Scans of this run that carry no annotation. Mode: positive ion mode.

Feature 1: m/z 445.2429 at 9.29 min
445.2373 | 100
443.3340 | 46
443.3039 | 36
438.7429 | 4
430.6916 | 4
416.2751 | 5
399.8718 | 4
399.2298 | 12
397.2233 | 6
385.2288 | 4
371.2256 | 6
360.3116 | 5
354.2432 | 5
347.2897 | 4
320.1930 | 4
266.9974 | 8
256.2132 | 6
234.1706 | 4
231.1375 | 4
215.0889 | 6
210.1519 | 6
201.0843 | 5
177.1657 | 6
166.1261 | 10
159.9745 | 5
149.0173 | 6
117.0873 | 8

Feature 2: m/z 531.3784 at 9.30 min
531.3822 | 100
529.4316 | 8
529.3681 | 6
529.3327 | 5
529.2722 | 5
512.3740 | 8
453.4031 | 5
405.2094 | 6
378.0952 | 6
363.7861 | 5
353.2674 | 9
349.1898 | 9
319.1671 | 5
307.1113 | 7
291.2070 | 9
287.1079 | 6
281.2916 | 5
218.0575 | 8
217.1168 | 6
206.8764 | 7
201.1062 | 8
197.9327 | 8
175.1390 | 10
141.1632 | 6
115.0710 | 6
100.8501 | 4
99.0842 | 12
87.0458 | 9

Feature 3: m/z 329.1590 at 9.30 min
329.1566 | 100
327.2038 | 13
311.3087 | 6
310.3044 | 6
295.1268 | 4
294.2469 | 4
288.3210 | 9
284.1532 | 6
283.1452 | 8
279.0997 | 4
240.2316 | 9
238.1452 | 4
187.1142 | 5
95.0132 | 5
89.0583 | 8
81.0348 | 5

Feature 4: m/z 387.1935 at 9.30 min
385.3578 | 25
385.2931 | 30
385.2383 | 23
385.1819 | 44
343.1892 | 14
341.1923 | 100
338.3470 | 17
329.1298 | 16
287.1610 | 18
258.1044 | 21
237.1483 | 28
232.1367 | 23
216.1025 | 17
207.0354 | 21
183.0770 | 20
180.1631 | 15
146.9107 | 21
137.0970 | 26
117.0919 | 22
109.0660 | 23

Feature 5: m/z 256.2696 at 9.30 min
237.2061 | 77
196.1549 | 100
137.0996 | 92
83.0844 | 100

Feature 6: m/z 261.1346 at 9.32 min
230.8752 | 46
209.8797 | 65
153.0576 | 100

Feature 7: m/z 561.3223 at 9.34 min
561.3236 | 69
559.5176 | 23
559.3823 | 100
559.2649 | 13
558.9252 | 6
543.4843 | 7
522.6506 | 5
520.8728 | 5
515.3219 | 13
511.1707 | 5
483.3554 | 6
475.3945 | 5
471.2655 | 7
457.2747 | 8
362.9809 | 4
331.2085 | 6
310.3064 | 8
293.2437 | 6
284.8191 | 5
282.2757 | 35
239.1284 | 5
234.1829 | 5
233.1785 | 6
221.1382 | 5
215.1636 | 6
209.7620 | 5
88.0458 | 6
87.0446 | 9

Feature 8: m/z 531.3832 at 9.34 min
531.3875 | 100
517.2689 | 4
515.3245 | 8
429.1020 | 5
411.2473 | 4
371.7759 | 5
360.8100 | 4
355.2051 | 5
319.2301 | 4
290.7797 | 5
284.7904 | 3
253.0433 | 4
251.0470 | 5
237.0584 | 4
215.1624 | 4
190.9025 | 6
136.0882 | 7
123.0811 | 5
119.0867 | 7
118.0818 | 5
117.0877 | 4
114.0913 | 6
87.0445 | 5
84.0447 | 6

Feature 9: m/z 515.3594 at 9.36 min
515.3537 | 100
513.5069 | 4
513.3948 | 4
512.5035 | 5
512.3777 | 4
511.9286 | 4
495.3795 | 5
487.3561 | 5
472.3005 | 4
469.3070 | 9
455.3540 | 4
415.2448 | 6
390.7443 | 5
389.2278 | 6
360.2106 | 4
337.2424 | 5
313.2133 | 4
299.0668 | 5
290.8240 | 4
284.2565 | 11
243.2883 | 7
191.8955 | 6
190.8963 | 6
181.9580 | 8
175.1415 | 11
158.1283 | 4
140.0922 | 6

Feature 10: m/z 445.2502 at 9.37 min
443.3345 | 100
443.2974 | 26
442.2944 | 8
441.1825 | 13
428.3666 | 8
399.2364 | 24
397.8893 | 8
371.1893 | 9
299.6989 | 10
279.0316 | 7
279.0008 | 8
275.0894 | 8
233.9693 | 8
219.2086 | 14
215.0710 | 9
213.1265 | 10
175.1335 | 11
149.0224 | 41
132.1097 | 11
117.0911 | 22

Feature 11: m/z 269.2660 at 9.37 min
237.2016 | 83
226.2522 | 62
226.2111 | 100
198.0668 | 76
187.1133 | 76
153.1308 | 90
138.0941 | 93
99.1172 | 66
95.0713 | 72

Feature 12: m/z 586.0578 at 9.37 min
584.3978 | 4
583.4317 | 7
582.3599 | 9
559.0201 | 26
558.0177 | 100
495.9813 | 5
477.0053 | 7
475.9880 | 6
465.3408 | 5
455.9874 | 14
413.9763 | 19
371.9967 | 8
351.9702 | 4
331.9597 | 10
287.9465 | 10
267.9448 | 10
265.9465 | 4
245.9384 | 10
233.1835 | 8
228.8192 | 6
227.9254 | 6
225.9313 | 5
224.9219 | 6
223.9400 | 5
175.1310 | 5
166.9543 | 5
137.1069 | 4
101.0968 | 5

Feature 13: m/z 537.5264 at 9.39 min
475.3105 | 6
471.7885 | 5
413.2525 | 5
371.0965 | 6
355.0633 | 9
343.3125 | 5
311.3076 | 5
300.3126 | 8
299.3074 | 9
290.8246 | 5
285.0125 | 8
283.2834 | 18
283.0501 | 6
282.2800 | 100
282.2444 | 5
281.2940 | 23
251.3086 | 5
235.1476 | 9
207.0338 | 8
205.1135 | 6
157.1245 | 7
150.0458 | 6
147.0623 | 5
146.0935 | 5
125.0175 | 5
99.0842 | 5
88.0472 | 5
87.0424 | 13

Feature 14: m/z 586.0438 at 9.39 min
586.0480 | 100
583.3975 | 9
582.8717 | 14
559.0157 | 10
558.0126 | 67
554.8325 | 4
494.0182 | 9
475.9882 | 10
455.9796 | 14
393.9683 | 8
309.8757 | 4
289.9341 | 6
287.9471 | 10
287.7962 | 5
284.8072 | 6
248.9224 | 5
245.9396 | 5
229.1385 | 5
226.9771 | 5
213.8797 | 4
204.1739 | 5
201.0522 | 5
175.1336 | 16
167.9442 | 6
146.1044 | 5
108.0852 | 8
90.9793 | 4
81.0292 | 9

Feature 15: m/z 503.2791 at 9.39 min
503.2834 | 100
501.3614 | 6
501.2401 | 4
471.2008 | 4
459.2780 | 6
457.2788 | 10
443.3346 | 3
434.9391 | 3
428.3087 | 4
403.7884 | 4
304.2921 | 3
280.2801 | 7
261.0696 | 4
243.2907 | 4
243.1193 | 4
232.9342 | 6
217.9532 | 3
190.9006 | 4
164.8770 | 5
117.9549 | 4
83.0114 | 5

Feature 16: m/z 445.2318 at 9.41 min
443.4409 | 8
443.3398 | 100
443.2990 | 49
433.2323 | 13
408.1517 | 7
400.2419 | 44
399.2308 | 50
371.2358 | 12
362.8190 | 9
344.0050 | 7
341.1898 | 7
233.1474 | 9
203.0925 | 11
174.1366 | 9
149.0252 | 13
121.0980 | 10
95.0889 | 13

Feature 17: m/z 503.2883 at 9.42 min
501.3787 | 100
501.3333 | 90
500.5190 | 36
483.3574 | 34
482.9704 | 46
477.4178 | 29
457.2874 | 80
457.2459 | 29
421.2181 | 29
411.2639 | 58
399.2377 | 39
393.2759 | 29
383.2390 | 36
314.2719 | 46
305.2369 | 49
303.1009 | 27
265.1783 | 37
255.2338 | 44
251.2467 | 37
233.1806 | 66
195.1740 | 36
191.9001 | 29
179.1064 | 39
148.9902 | 37
124.0123 | 41
123.0803 | 47
117.0916 | 54

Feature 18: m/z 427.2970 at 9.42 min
427.3016 | 100
425.4200 | 4
410.3053 | 4
408.3718 | 3
367.1626 | 4
355.3587 | 4
335.2148 | 6
333.0779 | 4
320.3013 | 4
319.3006 | 4
259.1710 | 5
222.1938 | 4
190.9034 | 4
168.0547 | 4
167.0756 | 6
142.0584 | 4
117.0894 | 5
117.0327 | 7

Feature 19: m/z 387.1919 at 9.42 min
385.6864 | 10
385.3457 | 82
385.2571 | 100
385.1942 | 12
384.8968 | 15
368.2527 | 13
344.3015 | 11
343.1469 | 10
341.1922 | 27
340.3443 | 12
327.2441 | 13
324.3257 | 27
292.9505 | 18
285.1548 | 13
273.1881 | 12
273.1593 | 15
205.1534 | 13
181.1155 | 10
178.7799 | 11
143.9648 | 20
136.9311 | 15
135.1137 | 15
134.0494 | 20
118.0309 | 17
97.0621 | 17

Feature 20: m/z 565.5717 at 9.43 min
565.5687 | 100
563.3806 | 15
563.3299 | 16
562.9978 | 6
562.4103 | 8
562.3269 | 21
539.3792 | 10
423.2272 | 6
361.2998 | 6
328.3420 | 14
327.3367 | 9
316.9836 | 6
312.3176 | 10
311.3094 | 15
310.3111 | 45
309.3220 | 10
308.1860 | 8
299.3139 | 10
293.1984 | 7
283.2806 | 17
282.2779 | 66
263.1367 | 8
228.9798 | 5
216.1751 | 5
175.1305 | 11
175.0188 | 7
163.1426 | 6
158.1258 | 7

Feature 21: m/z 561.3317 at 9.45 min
561.3290 | 100
559.5074 | 13
559.4537 | 11
559.3794 | 75
559.1121 | 5
543.4162 | 7
528.3321 | 6
518.3052 | 7
515.3196 | 20
513.4494 | 6
484.3050 | 5
458.2907 | 5
369.2004 | 5
310.3149 | 20
309.3211 | 5
282.2805 | 24
263.1635 | 6
251.0419 | 6
208.9095 | 8
195.0974 | 6
190.9044 | 6
171.1396 | 6
157.1293 | 7
117.0890 | 5
115.0753 | 7
101.0583 | 5
90.9764 | 5
87.0435 | 5

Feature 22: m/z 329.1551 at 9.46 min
329.1539 | 100
327.2762 | 8
327.1751 | 10
310.3133 | 21
303.1187 | 6
288.8319 | 8
283.2914 | 7
283.1960 | 5
283.1479 | 13
274.0840 | 8
272.2039 | 8
245.8777 | 7
226.0339 | 8
222.8390 | 11
212.8777 | 6
212.0741 | 5
208.9530 | 11
173.0963 | 7

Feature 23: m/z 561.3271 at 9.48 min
561.3238 | 100
559.5147 | 31
559.3821 | 65
518.2255 | 4
515.3116 | 11
497.8028 | 6
457.2735 | 5
449.7717 | 5
398.2105 | 4
393.1979 | 4
387.1976 | 8
351.1816 | 4
327.3337 | 4
310.3097 | 10
282.2843 | 31
281.2959 | 6
252.9769 | 5
242.9339 | 5
226.9316 | 4
212.1344 | 4
190.9001 | 9
180.8676 | 4
147.8400 | 4
108.0853 | 5
101.0629 | 8
90.9774 | 11
84.0439 | 8
82.9433 | 7

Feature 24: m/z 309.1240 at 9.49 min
307.1670 | 100
268.3012 | 64
267.2762 | 32
240.1124 | 32
221.8873 | 25
212.1998 | 43
211.1749 | 48
136.0870 | 38
89.0608 | 52
83.0855 | 40

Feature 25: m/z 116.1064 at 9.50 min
116.1066 | 100
74.9387 | 4

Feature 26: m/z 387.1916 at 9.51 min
385.3430 | 9
385.2545 | 100
385.1852 | 13
370.3196 | 10
361.8241 | 9
342.1883 | 12
341.1949 | 74
339.3381 | 12
322.3239 | 12
319.1478 | 12
312.0970 | 12
304.7794 | 18
298.1576 | 9
292.3008 | 11
291.1169 | 9
283.1546 | 8
282.0461 | 17
269.1359 | 14
257.2270 | 15
240.2330 | 14
219.0585 | 14
184.8951 | 11
167.0502 | 10
97.0657 | 19
87.9347 | 11

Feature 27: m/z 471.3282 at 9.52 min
471.3283 | 100
469.3728 | 3
469.2733 | 3
468.4363 | 5
455.1037 | 5
428.3044 | 6
426.2865 | 4
334.0509 | 4
305.1211 | 4
277.6909 | 5
249.0509 | 4
207.1695 | 7
151.0553 | 4
87.0420 | 4

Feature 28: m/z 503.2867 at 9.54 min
503.2830 | 100
501.4349 | 4
501.3743 | 15
501.3382 | 25
459.7944 | 5
457.2732 | 10
441.9436 | 4
441.8129 | 5
415.1930 | 4
411.2707 | 5
399.2286 | 4
394.1817 | 7
371.2990 | 5
327.2141 | 6
285.1646 | 4
195.1131 | 6
105.0670 | 7

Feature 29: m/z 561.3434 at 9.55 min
559.8346 | 6
559.5222 | 45
559.3818 | 100
515.3201 | 12
508.3641 | 6
485.2946 | 5
393.2134 | 5
393.1643 | 5
339.2102 | 5
310.3140 | 9
309.3342 | 5
283.2824 | 5
281.2755 | 5
244.1487 | 9
242.1592 | 5
235.1642 | 6
219.0995 | 5
207.1296 | 11
206.1486 | 6
191.9020 | 8
190.9058 | 12
190.8779 | 5
175.1370 | 10
169.0487 | 5
157.1169 | 5
147.1131 | 6
121.1010 | 5
81.0682 | 7

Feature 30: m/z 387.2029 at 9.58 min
387.1998 | 100
385.3489 | 3
385.2899 | 13
385.2581 | 14
347.6869 | 4
341.2007 | 4
339.3440 | 2
333.3199 | 2
327.0758 | 2
295.1786 | 2
291.2107 | 2
289.7817 | 2
284.8179 | 2
265.2282 | 2
219.0574 | 2
205.1938 | 2
168.1495 | 4
148.0905 | 2
127.1154 | 2
93.0709 | 2
79.0528 | 2

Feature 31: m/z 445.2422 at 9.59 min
445.2417 | 100
443.3295 | 30
429.0838 | 2
427.3375 | 2
427.2794 | 2
417.1408 | 1
410.3495 | 2
400.2391 | 2
399.2337 | 10
371.2169 | 2
367.3012 | 1
364.9484 | 2
357.1790 | 3
348.9556 | 2
342.1921 | 2
322.2374 | 2
318.9226 | 4
299.1699 | 2
295.2372 | 4
293.2927 | 2
286.1170 | 3
274.9220 | 2
209.1251 | 4
149.1311 | 5
117.0861 | 2
107.9673 | 3
99.0769 | 2

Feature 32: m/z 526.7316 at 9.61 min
524.8317 | 5
524.4381 | 6
524.3287 | 6
523.5790 | 6
515.8561 | 6
507.5045 | 5
505.3406 | 4
482.9905 | 5
465.2771 | 5
411.1082 | 4
369.2235 | 7
357.1447 | 4
354.0628 | 8
324.2906 | 8
321.2764 | 5
301.2080 | 5
287.1172 | 4
261.1967 | 7
192.8998 | 9
190.9024 | 100
188.9077 | 5
175.1409 | 9
157.0844 | 7
133.0993 | 8
113.0847 | 7
95.0507 | 5
90.9772 | 7
84.0418 | 9

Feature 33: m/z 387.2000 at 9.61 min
387.1969 | 100
385.2935 | 12
385.2574 | 26
385.2243 | 5
384.9627 | 2
342.1912 | 3
341.2100 | 7
339.3549 | 3
338.3426 | 3
329.2159 | 2
283.1501 | 3
265.2148 | 2
261.1422 | 3
258.8741 | 3
255.0555 | 3
185.8758 | 2
175.1283 | 3
140.0433 | 2
139.0755 | 3
120.0271 | 2
85.1014 | 2

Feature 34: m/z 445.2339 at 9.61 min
445.2385 | 100
443.3351 | 16
443.2888 | 17
443.2386 | 4
442.2823 | 2
438.8249 | 3
400.2411 | 7
399.2542 | 9
399.2281 | 11
371.2240 | 5
365.8565 | 3
359.0228 | 5
353.2237 | 4
343.2055 | 3
342.1974 | 3
341.1949 | 8
309.2152 | 3
296.1920 | 3
274.9606 | 3
264.1367 | 4
254.2423 | 3
189.0836 | 6
176.0344 | 3
167.0315 | 5
149.1406 | 5
97.0989 | 4

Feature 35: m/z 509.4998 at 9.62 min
509.5005 | 100
507.5154 | 9
507.1523 | 6
475.2915 | 8
436.1743 | 9
371.2107 | 8
355.1963 | 7
340.3001 | 10
327.2000 | 7
300.3088 | 9
283.1748 | 7
282.2801 | 67
281.3108 | 7
271.2784 | 17
265.1606 | 7
254.2467 | 72
241.1381 | 9
225.1304 | 6
221.1367 | 6
172.0853 | 8
140.9624 | 6
125.0976 | 8
121.0683 | 11
117.0897 | 8
102.1260 | 6
98.9819 | 7
97.1028 | 7
96.0867 | 6

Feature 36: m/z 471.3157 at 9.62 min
469.3163 | 100
468.4155 | 81
468.3683 | 81
427.2632 | 49
424.3244 | 44
411.2008 | 42
409.6665 | 47
409.4084 | 54
397.2938 | 98
363.1800 | 47
342.8036 | 77
338.1577 | 79
313.1915 | 47
297.8018 | 44
293.2802 | 40
261.1691 | 42
238.1271 | 63
231.2084 | 49
227.9788 | 63
210.0810 | 44
185.1852 | 37
157.0122 | 54
146.0659 | 70
89.0593 | 47

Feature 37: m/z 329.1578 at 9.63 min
329.1564 | 100
327.2471 | 19
313.2460 | 5
311.3568 | 4
311.3119 | 10
310.3113 | 14
308.9044 | 4
287.9102 | 4
283.2781 | 5
283.1544 | 4
282.2795 | 6
263.8930 | 6
236.8977 | 6
225.1068 | 5
219.9089 | 5
216.0639 | 6
207.1188 | 7
161.9788 | 4
160.9651 | 5
141.8576 | 5
118.9671 | 5
98.9823 | 6

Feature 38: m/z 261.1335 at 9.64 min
261.1304 | 100
259.1109 | 8
170.9748 | 8

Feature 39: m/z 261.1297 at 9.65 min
261.1307 | 100
234.0798 | 5
232.0350 | 5
205.1590 | 4
204.0619 | 5

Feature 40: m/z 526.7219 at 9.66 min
524.8181 | 12
524.3221 | 11
523.9910 | 7
523.4513 | 7
523.2943 | 7
509.5078 | 5
508.4594 | 4
507.4120 | 5
501.8817 | 7
492.0542 | 8
477.8318 | 5
449.1073 | 5
444.8023 | 5
439.2382 | 5
377.3045 | 7
359.8092 | 4
358.8223 | 6
343.0178 | 6
303.0636 | 5
296.9774 | 4
272.2599 | 7
226.1203 | 7
192.9030 | 9
191.9010 | 5
190.9032 | 100
179.1092 | 5
133.0831 | 5
113.0648 | 5

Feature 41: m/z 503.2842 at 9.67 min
503.2848 | 100
501.3640 | 5
501.3277 | 7
501.2778 | 4
501.0833 | 3
478.8105 | 5
458.2512 | 3
457.2748 | 11
399.2346 | 3
393.1678 | 3
381.3510 | 5
381.3094 | 3
362.3887 | 3
348.1765 | 3
343.1730 | 5
333.0106 | 3
301.1529 | 4
291.1918 | 3
288.0729 | 3
280.2366 | 3
200.1158 | 4
181.9262 | 4
131.0076 | 6

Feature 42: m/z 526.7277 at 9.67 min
525.1998 | 5
524.8416 | 6
524.4366 | 5
523.9703 | 6
523.6210 | 6
523.5608 | 6
523.2926 | 6
510.4104 | 5
498.1803 | 7
490.3906 | 6
425.2834 | 5
409.7494 | 5
371.2406 | 8
319.7808 | 6
294.1559 | 6
291.8201 | 6
284.8189 | 5
261.1716 | 6
253.0966 | 9
208.9130 | 16
208.1373 | 6
198.1356 | 6
191.9042 | 43
190.9709 | 6
190.9032 | 100
177.1068 | 8
159.1404 | 5
119.0906 | 7

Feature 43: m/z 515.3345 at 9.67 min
513.3721 | 100
513.3139 | 60
513.1021 | 46
512.5045 | 93
495.3897 | 51
494.8003 | 31
475.2939 | 37
472.3310 | 35
429.2859 | 26
405.1797 | 35
390.7412 | 47
378.2504 | 32
359.1174 | 28
349.1980 | 28
339.1466 | 38
303.8033 | 28
284.2860 | 66
244.8765 | 26
242.2787 | 31
228.1926 | 31
221.0021 | 32
206.1307 | 47
190.9028 | 69
185.9481 | 49
181.9580 | 99
181.9298 | 31
173.0464 | 43
107.0889 | 34

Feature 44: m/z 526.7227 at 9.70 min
524.3297 | 8
523.5992 | 11
523.2754 | 5
511.4036 | 5
509.5231 | 5
508.5115 | 7
488.1813 | 6
466.2472 | 5
424.4085 | 5
421.2657 | 4
407.2275 | 4
371.1641 | 4
367.2625 | 6
365.1396 | 8
352.9720 | 5
305.1329 | 5
298.2645 | 6
230.2208 | 7
208.9113 | 17
203.1829 | 4
200.9250 | 7
191.9033 | 41
190.9012 | 100
170.9167 | 7
168.9152 | 6
90.9771 | 4
80.9475 | 4

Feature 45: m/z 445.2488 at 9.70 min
443.3362 | 100
443.2904 | 52
443.2298 | 24
442.4084 | 16
429.0917 | 14
425.4209 | 12
400.2425 | 23
399.2332 | 35
343.9928 | 19
341.1895 | 10
331.1001 | 14
303.2293 | 13
275.8737 | 11
167.0729 | 14
149.0379 | 10
135.0073 | 16
107.9680 | 30

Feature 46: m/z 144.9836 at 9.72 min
144.9801 | 58
131.9606 | 79
128.0695 | 4
123.9639 | 4
121.9666 | 100
104.0455 | 10
85.0356 | 6

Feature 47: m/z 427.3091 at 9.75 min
425.2711 | 34
425.1312 | 45
424.4386 | 100
389.1407 | 47
360.0517 | 51
340.1282 | 38
336.8265 | 43
336.3115 | 40
333.0749 | 62
329.2875 | 40
310.8680 | 34
285.8138 | 62
274.2769 | 51
262.1425 | 38
259.9289 | 83
237.1601 | 40
166.0977 | 60
165.0896 | 53
117.0942 | 70
101.0583 | 64
90.9763 | 55

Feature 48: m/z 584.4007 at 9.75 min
584.4035 | 31
582.8694 | 85
582.3644 | 100
582.2902 | 13
581.4138 | 11
581.2711 | 32
580.5305 | 12
573.9874 | 12
559.3697 | 20
559.0226 | 21
558.0220 | 90
530.3765 | 36
503.0433 | 11
497.9971 | 11
455.9913 | 16
418.2455 | 13
413.9728 | 15
287.9609 | 13
282.2427 | 11
281.2658 | 13
267.9923 | 11
265.9479 | 13
240.8931 | 12
223.9353 | 14
175.1375 | 13
162.9057 | 10
87.0444 | 13
80.9478 | 34

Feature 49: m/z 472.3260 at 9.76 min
470.1787 | 61
469.9943 | 100
469.3276 | 71
315.1748 | 55
304.9950 | 94
279.1945 | 65
273.0907 | 100
136.9795 | 65
93.9049 | 87

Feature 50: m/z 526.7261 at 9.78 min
524.8297 | 8
524.5816 | 4
523.5103 | 4
520.5662 | 5
465.2487 | 4
408.3597 | 3
399.2960 | 3
357.1115 | 4
331.0963 | 4
263.8444 | 5
258.8920 | 3
236.1523 | 3
232.8891 | 3
231.1616 | 4
221.1450 | 4
208.9145 | 14
204.1776 | 4
192.9071 | 3
191.9009 | 19
190.9031 | 100
190.8493 | 4
189.0792 | 5
189.0466 | 4
188.9029 | 5
188.8768 | 4
133.1054 | 3
107.9634 | 4
89.0611 | 4

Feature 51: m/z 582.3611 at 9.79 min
582.3591 | 100
580.5831 | 10
579.5477 | 14
579.3548 | 21
564.5786 | 10
563.5511 | 20
558.0099 | 27
553.4272 | 10
540.9929 | 10
537.5319 | 9
475.9920 | 14
391.9785 | 14
371.1478 | 9
351.9657 | 10
331.9566 | 17
282.2899 | 9
226.1169 | 9
203.1175 | 10
190.9000 | 19
164.9603 | 9
157.1198 | 30
142.9408 | 10
122.1035 | 11
117.0878 | 9
117.0701 | 10
101.0599 | 11
81.0261 | 11
80.9507 | 9

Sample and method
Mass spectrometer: maXis
Study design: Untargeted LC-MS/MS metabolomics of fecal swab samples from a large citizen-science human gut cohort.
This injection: run type: blank
Dataset: AmericanGut3K dataset
